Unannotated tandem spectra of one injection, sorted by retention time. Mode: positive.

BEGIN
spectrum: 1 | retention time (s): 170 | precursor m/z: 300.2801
300.2784[10000] 276.9424[983] 275.2738[870] 263.7359[813] 262.1803[908] 259.0380[1002] 257.9820[1115] 257.1068[870]
252.0892[964] 240.9849[870] 225.0299[1758] 223.0934[964] 223.0102[1058] 220.9966[889] 220.9300[775] 220.1026[927]
181.0301[945] 162.9778[813] 140.1436[1267] 135.1122[964] 131.0871[945] 111.0804[1077]
END

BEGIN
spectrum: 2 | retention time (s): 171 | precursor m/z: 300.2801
300.2762[10000] 285.1166[303] 285.0259[319] 273.1070[395] 273.0413[311] 264.2299[387] 263.7310[387] 259.2013[319]
252.9684[470] 240.9711[326] 236.1755[341] 235.0177[379] 231.2374[341] 230.9439[334] 225.0289[364] 223.1350[395]
223.0173[349] 219.0993[319] 217.0408[341] 209.1185[303] 163.1055[311] 140.1464[357]
END

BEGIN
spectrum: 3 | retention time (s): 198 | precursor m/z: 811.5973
811.5880[10000] 810.0621[404] 809.5618[931] 809.3428[343] 768.6222[387] 761.4905[369] 745.3420[334] 741.5271[378]
740.1078[369] 730.2430[387] 669.4442[396] 658.5563[325] 631.0643[334] 603.1560[457] 536.1535[343] 456.9790[369]
410.3394[431] 404.0180[360] 390.2516[404] 315.1075[360] 295.1748[352] 211.0483[325]
END

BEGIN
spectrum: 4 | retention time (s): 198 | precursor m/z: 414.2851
414.2797[10000] 406.7911[704] 406.2884[981] 405.7728[692] 405.2786[3320] 396.7762[742] 396.2678[1094] 382.0775[729]
374.7639[629] 361.2327[692] 354.2767[704] 352.2118[679] 349.2151[641] 347.1739[654] 345.7869[679] 296.2049[729]
287.6932[616] 227.1185[792] 219.1158[629] 203.0840[654] 153.0916[679] 105.0702[755]
END

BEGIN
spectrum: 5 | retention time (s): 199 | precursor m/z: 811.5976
811.5897[10000] 810.0904[193] 809.5797[645] 809.3881[193] 809.0851[367] 808.5938[198] 771.2815[218] 742.5452[203]
741.5549[208] 666.2347[203] 641.1388[193] 636.3903[188] 633.9474[248] 623.8652[228] 593.2791[203] 485.3244[198]
368.7468[243] 330.7141[218] 318.2029[273] 231.2282[218] 173.0567[218] 145.1040[233]
END

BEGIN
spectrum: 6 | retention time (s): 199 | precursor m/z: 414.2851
414.2796[10000] 405.7783[1050] 405.2770[2527] 397.2835[793] 396.7717[842] 396.2756[1843] 389.2717[674] 372.2929[763]
350.7314[545] 337.1662[505] 294.2198[605] 292.2142[515] 268.1923[535] 232.1431[505] 216.1395[585] 201.1147[525]
184.1226[505] 167.0434[555] 161.1339[505] 137.1416[505] 136.0693[525] 109.1015[555]
END

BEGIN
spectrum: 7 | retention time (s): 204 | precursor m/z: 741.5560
741.5471[10000] 739.5338[1808] 739.4637[256] 739.2422[235] 737.5252[299] 724.5445[272] 723.5325[437] 653.6371[240]
644.6364[251] 631.4398[240] 630.4390[251] 629.4219[240] 629.1063[245] 624.1242[261] 600.6759[235] 568.8132[277]
427.2130[229] 362.2405[235] 353.2437[229] 311.2088[256] 241.0793[261] 202.0643[240]
END

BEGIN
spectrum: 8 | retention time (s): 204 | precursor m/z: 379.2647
379.2604[10000] 377.2541[615] 370.7548[843] 370.1740[672] 369.2530[831] 361.7497[1014] 361.2484[934] 352.7452[1265]
330.2584[592] 325.2249[615] 323.2000[695] 314.1963[695] 305.1765[775] 301.1884[877] 274.1870[695] 256.1790[626]
249.1653[615] 214.1711[592] 180.1234[672] 174.0978[684] 162.1107[592] 153.0941[649]
END

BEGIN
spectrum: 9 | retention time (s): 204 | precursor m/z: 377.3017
372.7556[3057] 370.2508[6113] 369.2549[2944] 367.1721[2888] 366.3584[3110] 361.7517[7832] 361.2505[10000] 352.7439[5444]
352.2448[8555] 334.7368[2834] 331.2683[3445] 315.1854[2666] 297.0141[2944] 279.2193[3167] 255.1765[2834] 207.1316[2612]
197.1017[2944] 191.1013[2778] 189.1266[3501] 153.0917[2834] 124.0472[2834] 119.0164[2612]
END

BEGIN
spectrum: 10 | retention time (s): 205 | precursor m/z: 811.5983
811.5914[10000] 810.0917[56] 809.5833[271] 809.0828[191] 808.5819[114] 790.6045[69] 742.5547[72] 739.5113[50]
405.7700[58] 405.2805[52] 397.2700[64] 396.7815[63] 396.2663[111] 388.2693[63] 352.2234[57]
END

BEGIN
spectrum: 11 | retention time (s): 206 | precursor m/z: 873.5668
873.5591[1666] 871.6148[1012] 871.5450[1012] 844.5636[793] 833.5894[1190] 831.5542[833] 829.5577[2322] 828.5610[7422]
827.5544[10000] 821.3976[1031] 813.5901[873] 812.5942[2063] 811.5933[5200] 741.5820[853] 650.1463[1131] 459.2074[933]
433.2547[1071] 401.0834[814] 397.2184[992] 387.2735[774] 302.2196[912] 193.0764[873]
END

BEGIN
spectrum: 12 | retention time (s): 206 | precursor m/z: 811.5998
811.5919[10000] 810.0811[81] 809.5778[193] 809.0857[254] 808.5789[236] 414.7842[53] 405.2778[71] 396.7681[52]
396.2702[104] 387.2700[58] 368.2368[61] 305.7050[61]
END

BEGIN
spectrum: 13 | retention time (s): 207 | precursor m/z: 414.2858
414.2817[10000] 409.2225[169] 407.2695[177] 406.2787[800] 405.7780[1765] 405.2760[2756] 398.2729[201] 397.2679[207]
396.7710[923] 396.2704[1442] 389.2749[223] 387.7647[175] 387.2704[191] 368.7472[213] 368.2343[175] 361.2323[259]
296.2054[215] 268.1860[185] 252.1548[211] 220.1454[191] 196.1055[175] 109.1022[167]
END

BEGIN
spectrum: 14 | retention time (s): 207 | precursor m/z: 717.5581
717.5510[10000] 702.5554[1272] 700.5432[1252] 699.5434[3638] 664.5192[1213] 663.5092[1968] 647.5167[1630] 627.5015[1213]
575.4736[1432] 573.4676[1511] 479.9730[1173] 344.2542[1670] 311.2370[1272] 255.2084[1153] 203.1778[1630] 201.1633[2286]
198.1391[1213] 171.1225[1213] 161.1282[1351] 149.1316[1173] 145.1107[1293] 133.1017[1888]
END

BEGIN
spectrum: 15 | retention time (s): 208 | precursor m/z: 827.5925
827.5889[10000] 825.9604[573] 825.5624[601] 785.1067[361] 784.5491[388] 773.3008[388] 769.6578[435] 769.5839[536]
767.5580[805] 759.8223[361] 717.6224[453] 692.9965[361] 637.2546[435] 597.2127[453] 574.7813[361] 561.4984[388]
428.8394[352] 422.2825[425] 379.2033[370] 361.2450[342] 219.9357[370] 217.0086[342]
END

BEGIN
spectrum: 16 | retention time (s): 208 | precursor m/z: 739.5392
739.5309[10000] 737.5205[972] 736.5552[725] 736.5174[576] 600.7393[643] 532.7536[626] 440.9756[593] 330.7107[890]
245.0792[709] 226.9418[775]
END

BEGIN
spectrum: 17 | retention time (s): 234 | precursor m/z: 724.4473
648.2194[327] 640.1219[345] 585.2308[416] 551.4140[310] 460.2487[327] 453.1891[398] 452.1971[319] 439.1971[1558]
438.1960[1876] 437.3194[310] 437.1914[10000] 303.1130[460] 302.2162[363] 267.2124[425] 128.9539[381]
END

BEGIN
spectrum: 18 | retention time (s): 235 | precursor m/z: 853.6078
853.6011[10000] 851.6179[341] 850.6483[457] 840.0066[385] 828.8130[283] 796.6543[290] 794.5909[443] 793.5705[726]
778.3129[283] 764.6585[319] 756.3378[319] 735.8916[290] 660.7247[283] 627.6500[334] 471.1193[283] 439.1930[334]
438.1945[1481] 437.1931[5283] 352.2347[414] 310.2267[298] 302.1679[327] 301.1792[276]
END

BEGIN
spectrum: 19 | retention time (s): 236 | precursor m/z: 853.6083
853.6036[10000] 808.0124[294] 807.9697[276] 794.5782[249] 793.5840[506] 652.4479[230] 440.2033[345] 439.1936[695]
438.1984[2544] 437.1920[7368]
END

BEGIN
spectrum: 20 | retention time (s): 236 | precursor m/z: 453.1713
453.1681[10000] 413.2482[635] 411.2681[755] 409.8687[635] 409.1075[652] 406.8643[720] 404.0549[652] 386.3188[703]
316.8452[720] 315.9496[703] 315.2071[703] 306.1216[669] 302.0159[669] 285.0734[617] 127.1074[600]
END

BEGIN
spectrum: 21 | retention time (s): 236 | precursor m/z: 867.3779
854.5928[321] 853.6816[444] 826.3745[616] 789.9335[456] 784.0040[481] 742.3202[567] 722.7183[481] 664.1110[567]
591.0089[530] 544.7515[468] 479.3023[481] 456.1638[728] 455.1684[1603] 454.1726[2170] 453.1686[10000] 451.2416[432]
437.1879[444] 431.2091[530] 415.1074[543] 395.2380[518] 273.0681[530] 107.9708[506]
END

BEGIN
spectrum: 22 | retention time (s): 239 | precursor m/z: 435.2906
435.2872[10000] 428.3082[370] 426.7845[671] 426.2824[950] 417.2826[336] 412.2168[358] 409.2159[398] 405.7806[1132]
405.2750[2196] 396.7718[660] 396.2705[1371] 389.2737[563] 388.2675[506] 387.2632[552] 362.2218[387] 359.2299[370]
312.1084[353] 287.6926[529] 268.1861[364] 219.1119[478] 206.0676[375] 185.1018[324]
END

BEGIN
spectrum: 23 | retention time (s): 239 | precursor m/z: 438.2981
436.7858[1167] 436.2888[1718] 435.7891[10000] 435.2839[6431] 426.7774[1683] 426.2881[606] 417.7780[718] 407.8159[763]
405.7780[831] 405.2755[741] 396.2668[977] 382.2258[617] 372.2756[662] 354.2247[640] 352.7391[651] 303.7163[640]
287.2009[898] 220.1425[707] 211.1408[651] 205.0716[606] 199.0654[651] 179.0886[617]
END

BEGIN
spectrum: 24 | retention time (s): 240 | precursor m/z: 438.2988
438.2941[5361] 436.7919[1671] 436.2897[2429] 435.7881[10000] 435.2864[7534] 426.7827[1714] 426.2833[861] 419.2816[742]
406.2744[853] 405.7768[724] 405.2762[1705] 397.2779[690] 396.7672[946] 396.2688[853] 393.1942[494] 296.2018[690]
291.1947[529] 211.1329[750] 210.1072[520] 178.0991[529] 169.1155[529] 149.0943[580]
END

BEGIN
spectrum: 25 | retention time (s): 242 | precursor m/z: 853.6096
853.6007[10000] 851.5965[91] 851.0868[108] 850.5867[55] 807.9967[51] 795.5840[126] 794.5803[291] 793.5775[713]
778.6233[52] 709.4383[58] 435.7842[80] 435.2867[78] 396.2697[81] 387.7866[51] 356.2628[52] 347.1579[52]
328.2361[54] 318.7359[51] 305.7113[55] 295.7121[64] 287.1892[53]
END

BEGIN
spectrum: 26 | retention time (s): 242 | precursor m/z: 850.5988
850.5915[10000] 848.5997[3040] 793.5762[3235] 750.1210[2744] 623.5973[3040] 436.2929[2500] 435.7861[7695] 435.2852[8921]
426.7810[3040] 426.2765[2744] 417.2791[4951] 405.7834[3430] 405.2714[4756] 397.2644[2500] 396.7690[3677] 396.2696[3040]
363.2527[2451] 361.2328[2549] 319.2307[2500] 306.6820[3677] 296.6918[2354] 179.1152[3235]
END

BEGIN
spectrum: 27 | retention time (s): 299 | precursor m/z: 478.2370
478.2325[10000] 476.3045[225] 452.2568[225] 449.8263[225] 438.1262[302] 429.1863[237] 409.8888[255] 408.2504[320]
405.1551[219] 400.9164[285] 385.8651[302] 366.7590[273] 357.9694[255] 322.9179[302] 298.1440[208] 295.0113[243]
281.9300[320] 249.1499[213] 226.9450[261] 224.1443[261] 211.0603[225] 136.1183[273]
END

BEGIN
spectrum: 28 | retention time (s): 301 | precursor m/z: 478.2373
478.2332[10000] 462.8697[165] 457.4816[154] 455.1773[146] 441.2976[146] 429.7839[143] 422.7368[161] 419.8322[154]
414.2841[150] 414.2437[338] 405.1731[169] 405.0152[139] 389.1440[176] 383.7447[158] 348.8324[169] 340.9706[139]
309.1617[203] 309.0148[158] 304.0666[169] 293.9351[154] 240.9246[165] 133.9787[143]
END

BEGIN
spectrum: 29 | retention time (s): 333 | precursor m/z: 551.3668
551.3607[7422] 506.0302[382] 343.1090[455] 331.1756[1447] 319.9237[367] 317.1778[352] 313.1682[2158] 311.2122[345]
301.1513[352] 300.1547[455] 299.1501[734] 295.1573[2915] 294.2123[1938] 293.2086[3215] 281.1420[1138] 280.1961[1931]
279.1930[10000] 279.1161[396] 275.1992[617] 263.1293[514] 251.1374[712] 97.9644[338]
END

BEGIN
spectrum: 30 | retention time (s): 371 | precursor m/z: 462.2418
462.2404[3499] 460.2745[680] 443.2440[567] 442.2055[920] 437.2515[623] 419.1680[567] 418.2354[595] 401.1693[567]
391.2711[737] 359.2016[637] 281.2018[652] 280.2196[623] 279.2162[2083] 278.2083[10000] 248.0451[991] 235.1400[723]
213.0426[765] 209.0161[1375] 208.0264[595] 207.0170[5142] 177.1098[723] 50.9078[567]
END

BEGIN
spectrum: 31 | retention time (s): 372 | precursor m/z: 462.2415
462.2377[1605] 289.1808[310] 280.2100[417] 279.2128[2119] 278.2094[10000] 210.0164[380] 209.0131[1798] 208.0212[813]
207.0176[4585] 184.1174[310]
END

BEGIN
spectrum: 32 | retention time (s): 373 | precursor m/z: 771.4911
771.4861[10000] 769.4316[817] 666.7440[742] 644.8134[760] 641.0537[817] 626.7325[742] 571.2463[723] 556.7969[798]
515.3254[950] 498.9412[837] 442.9087[875] 437.1389[760] 431.1714[684] 371.1934[798] 362.9235[798] 335.2214[684]
325.0742[798] 300.9131[723] 289.2153[912] 259.0829[837] 177.0912[817] 135.0521[894]
END

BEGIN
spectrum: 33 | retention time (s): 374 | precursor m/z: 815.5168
815.5131[10000] 777.9180[440] 722.7439[541] 716.7582[478] 697.3467[453] 685.6703[503] 671.9341[465] 663.7142[440]
645.7283[440] 588.3643[440] 536.4166[641] 465.2148[503] 372.8824[541] 301.1790[579] 242.9277[591]
END

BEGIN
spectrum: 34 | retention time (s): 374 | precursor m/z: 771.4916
771.4877[10000] 769.5938[605] 749.9247[692] 714.8094[706] 707.3420[519] 704.2593[576] 697.8303[648] 612.8044[562]
561.0457[533] 548.2728[605] 430.9564[562] 375.2112[576] 368.9916[620]
END

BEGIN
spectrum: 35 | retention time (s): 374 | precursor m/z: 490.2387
490.2350[10000] 487.3443[638] 442.2030[487] 427.7396[773] 424.8918[740] 424.1780[521] 424.1454[588] 419.1816[975]
406.1559[656] 401.1665[1479] 392.8393[605] 385.1442[638] 369.1408[638] 332.2761[588] 331.2877[1631] 321.2387[638]
314.2815[740] 313.2625[622] 240.2426[706] 155.1226[588]
END

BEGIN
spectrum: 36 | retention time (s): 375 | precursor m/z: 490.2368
490.2321[10000] 487.1021[274] 471.2510[269] 446.8546[239] 442.1881[473] 432.4533[233] 424.1830[508] 419.7505[303]
419.2489[555] 403.4264[391] 401.1688[771] 387.8689[257] 365.1433[637] 365.1193[303] 356.9228[239] 350.8820[333]
313.2712[455] 278.9001[251] 257.2440[257] 239.2379[228] 236.1327[245] 155.1003[257]
END

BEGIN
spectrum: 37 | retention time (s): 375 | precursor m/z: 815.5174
815.5118[10000] 811.5680[275] 742.3027[360] 732.7466[331] 720.8724[464] 676.0212[341] 667.3452[426] 609.7339[341]
556.8108[493] 538.2158[398] 535.0898[407] 442.8038[426] 349.2785[549] 323.9590[350] 287.1703[341] 206.9798[417]
END

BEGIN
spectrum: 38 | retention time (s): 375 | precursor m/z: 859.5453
859.5370[10000] 856.5670[428] 811.7855[406] 795.3283[406] 786.8140[428] 783.8077[518] 721.2839[440] 651.7202[518]
641.7037[643] 614.7719[496] 545.7731[474] 530.8580[474] 530.2758[406] 516.8054[462] 515.3495[440] 444.8542[395]
410.0982[530] 378.9020[609] 315.9207[395] 313.1819[507] 313.0970[417] 226.9507[586]
END

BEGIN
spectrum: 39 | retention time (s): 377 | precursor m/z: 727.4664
727.4612[10000] 725.4777[318] 725.2606[288] 714.9741[296] 647.7830[303] 601.3099[540] 554.3477[296] 491.2441[274]
469.0560[296] 467.1483[266] 424.9121[274] 416.7261[303] 375.2072[451] 371.1595[288] 288.1496[325] 285.1132[318]
281.1581[340] 257.1447[584] 245.0074[355] 213.0394[266] 200.9567[296] 127.0376[303]
END

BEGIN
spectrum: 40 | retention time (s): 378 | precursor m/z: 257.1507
257.1483[10000] 255.1223[471] 243.0393[460] 237.1368[538] 220.1776[594] 215.0456[616] 214.1942[460] 207.1745[785]
200.0942[460] 199.0567[527] 197.1769[448] 196.1742[471] 189.1672[998] 187.9775[482] 167.1385[460] 165.1631[594]
165.1248[448] 148.1260[516] 147.0139[504] 136.1203[516] 121.0967[482] 107.0936[594]
END

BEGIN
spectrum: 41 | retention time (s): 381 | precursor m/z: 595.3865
595.3796[10000] 593.3651[308] 592.3779[422] 575.3300[525] 553.2846[788] 551.2640[479] 509.2759[388] 469.2575[457]
455.1685[445] 393.1187[468] 365.2050[411] 359.2201[594] 355.1765[548] 259.1180[696] 257.2313[536] 246.1035[502]
241.1504[514] 226.9537[548] 145.0226[434]
END

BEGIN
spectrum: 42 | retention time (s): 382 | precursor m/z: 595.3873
595.3801[10000] 571.3604[468] 527.1959[351] 509.2757[694] 457.3028[312] 395.2137[304] 394.1224[296] 393.1313[320]
362.1004[312] 315.1254[343] 305.2477[390] 281.1916[335] 278.1992[366] 276.8696[327] 260.0224[335] 257.1483[296]
245.0979[366] 227.1217[382] 214.1187[351] 183.0945[343] 127.0309[304] 111.0405[320]
END

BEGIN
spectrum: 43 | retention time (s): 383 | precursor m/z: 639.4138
639.4064[10000] 627.8587[84] 619.0428[78] 617.3503[87] 586.3093[94] 553.2969[169] 546.9127[73] 513.2776[89]
464.2364[85] 430.3862[80] 396.3182[75] 392.0900[82] 331.1700[84] 307.2189[75] 303.1370[75] 287.1402[102]
271.1600[107] 245.0977[78] 232.0916[75] 171.0648[102] 162.8743[71] 140.0800[75]
END

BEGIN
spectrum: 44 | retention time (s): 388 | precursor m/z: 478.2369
478.2330[10000] 475.3179[158] 442.2590[183] 425.0184[151] 424.2407[186] 405.8200[158] 383.0543[169] 366.9143[179]
360.8852[155] 358.2697[162] 343.2155[162] 299.1648[155] 280.2141[250] 279.2116[647] 278.2076[3230] 225.0061[454]
224.0163[348] 223.0124[1533] 165.0505[260] 157.1143[165] 149.0576[151] 131.0459[151]
END

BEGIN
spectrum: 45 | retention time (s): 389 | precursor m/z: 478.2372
478.2324[10000] 424.2356[243] 409.7914[211] 402.2639[248] 363.1469[206] 322.2168[217] 313.2132[222] 279.2122[1969]
278.2091[4087] 241.0237[217] 236.1908[222] 225.0088[871] 224.0153[628] 223.0130[1104] 218.0709[253] 192.0710[243]
188.0486[253] 186.0560[269] 170.0199[243] 163.0420[222] 149.0553[385] 69.0104[217]
END

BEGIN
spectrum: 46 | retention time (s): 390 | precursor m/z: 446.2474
446.2433[10000] 444.0489[50] 341.8202[56] 97.0977[52]
END

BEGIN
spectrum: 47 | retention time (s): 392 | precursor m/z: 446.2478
446.2448[10000]
END

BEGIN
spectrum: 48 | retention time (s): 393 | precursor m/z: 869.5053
449.2423[1010] 448.2414[3188] 447.2454[2961] 446.2437[10000]
END

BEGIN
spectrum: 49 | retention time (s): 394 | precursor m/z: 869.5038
449.2429[794] 448.2423[2842] 447.2472[2825] 446.2434[10000]
END

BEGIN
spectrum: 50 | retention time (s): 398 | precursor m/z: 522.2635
522.2563[10000] 520.2414[1798] 510.2878[610] 507.4900[1381] 465.1416[658] 462.2444[690] 453.1580[754] 386.2627[642]
385.1766[658] 302.8841[562] 289.1772[739] 279.2106[2681] 278.2547[770] 278.2086[7080] 269.0351[754] 267.0338[706]
244.8890[739] 239.1363[626] 226.9476[594] 209.0091[626] 208.0233[706] 207.0162[1895]
END

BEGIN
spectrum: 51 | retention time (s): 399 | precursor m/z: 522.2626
522.2570[10000] 520.2432[5430] 519.3239[442] 516.5202[442] 515.0647[413] 498.9948[451] 492.7716[470] 433.2441[490]
428.8681[403] 386.2582[413] 366.9108[451] 279.2097[1689] 278.2090[4951] 278.1659[490] 269.1220[403] 269.0422[624]
268.0555[614] 267.0418[768] 257.7518[547] 211.2016[413] 207.0149[1190] 203.9045[442]
END

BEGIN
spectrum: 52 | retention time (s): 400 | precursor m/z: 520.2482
520.2424[10000] 518.6576[236] 517.3666[221] 490.3228[184] 481.1639[199] 476.5299[184] 446.8252[177] 446.2406[159]
444.8500[188] 432.1306[162] 414.9162[240] 386.8504[184] 385.2002[170] 381.2417[184] 361.8959[159] 334.1617[159]
279.2118[166] 278.2097[819] 256.1790[170] 207.0192[387] 166.0879[214] 166.0520[203]
END

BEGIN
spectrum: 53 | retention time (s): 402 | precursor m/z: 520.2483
520.2440[10000] 499.4879[114] 479.2448[109] 460.2069[187] 434.2296[158] 388.3158[114] 363.1881[117] 349.6580[111]
301.9565[109] 288.0918[130] 278.2051[215] 274.8168[124] 263.0349[111] 257.2664[117] 207.0285[119] 189.0406[140]
181.1238[140] 168.0069[130] 164.0779[111] 151.0423[119] 148.0486[137] 135.0173[111]
END

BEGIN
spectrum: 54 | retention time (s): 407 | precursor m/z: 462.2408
462.2360[10000] 460.2732[309] 460.2597[362] 449.2309[276] 427.3612[283] 341.1898[368] 338.1466[250] 317.1819[296]
316.2236[270] 315.6698[250] 296.9147[270] 279.2190[303] 278.2116[237] 232.9203[289] 214.1216[381] 209.0175[237]
200.0409[243] 188.0650[289] 170.0200[243] 148.0366[349] 146.0672[263] 135.0498[329]
END

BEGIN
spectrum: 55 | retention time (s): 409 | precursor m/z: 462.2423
462.2391[10000] 460.2636[135] 459.7238[51] 426.3005[61] 388.4535[54] 338.1653[56] 337.1580[77] 324.6583[59]
271.0850[54] 199.1019[61]
END

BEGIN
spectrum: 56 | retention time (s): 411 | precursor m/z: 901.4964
856.2827[753] 839.4821[632] 832.9094[617] 801.3297[663] 764.8184[632] 723.4031[768] 710.7559[602] 691.7299[753]
673.1790[602] 589.2537[602] 506.8730[602] 467.2481[602] 465.2379[994] 464.2363[2786] 463.2390[1626] 462.2394[10000]
459.6855[527] 418.8830[572] 364.1944[527] 288.9205[632] 280.9984[632] 158.9637[813]
END

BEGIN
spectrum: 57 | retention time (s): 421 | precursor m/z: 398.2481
398.2455[10000] 396.7022[454] 395.2774[1180] 381.3047[470] 377.3033[462] 375.1762[413] 357.0956[990] 341.1136[413]
329.2015[941] 321.1788[503] 313.1621[437] 309.0529[404] 289.2481[404] 288.1660[446] 287.3205[495] 279.2057[396]
271.1562[759] 269.2199[437] 220.0654[437] 211.9137[470] 196.0941[421] 123.1024[701]
END

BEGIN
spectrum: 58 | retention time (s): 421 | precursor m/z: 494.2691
494.2641[10000] 492.7268[637] 492.2429[593] 466.2367[536] 462.2214[608] 426.2640[550] 409.1106[579] 406.2774[999]
405.2836[608] 381.3152[622] 365.3107[536] 356.9038[651] 318.0892[724] 305.2126[854] 288.9195[695] 279.2087[564]
278.2114[3125] 239.0434[680] 226.9505[1057] 221.0763[608] 181.0862[651] 170.1133[593]
END

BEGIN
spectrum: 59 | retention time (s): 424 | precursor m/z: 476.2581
476.2546[10000] 474.3437[175] 473.3510[134] 444.1858[216] 433.6548[116] 410.2898[111] 408.2519[368] 397.9012[109]
386.0108[127] 355.1099[164] 338.9195[111] 326.2489[114] 278.2089[370] 242.1213[111] 203.0683[123] 201.0473[161]
199.0516[109] 196.1306[109] 185.0614[264] 165.0816[130] 163.0785[307] 94.0662[107]
END

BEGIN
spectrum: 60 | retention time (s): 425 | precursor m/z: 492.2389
492.2361[10000] 482.1817[707] 460.2741[654] 453.1540[901] 448.2652[813] 340.8640[778] 334.8497[760] 308.8643[618]
299.1618[724] 292.2280[671] 278.2068[1096] 254.0460[742] 230.9288[618] 186.0561[707]
END

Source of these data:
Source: Cyanobacteria
Acquired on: maXis
Study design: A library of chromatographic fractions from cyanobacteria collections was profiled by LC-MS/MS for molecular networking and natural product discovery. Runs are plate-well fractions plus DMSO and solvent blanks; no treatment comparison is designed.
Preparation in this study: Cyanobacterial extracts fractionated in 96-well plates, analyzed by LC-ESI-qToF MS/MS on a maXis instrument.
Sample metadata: method: LC-ESI-qToF MS/MS, maXis
Dataset: Cyanobacteria
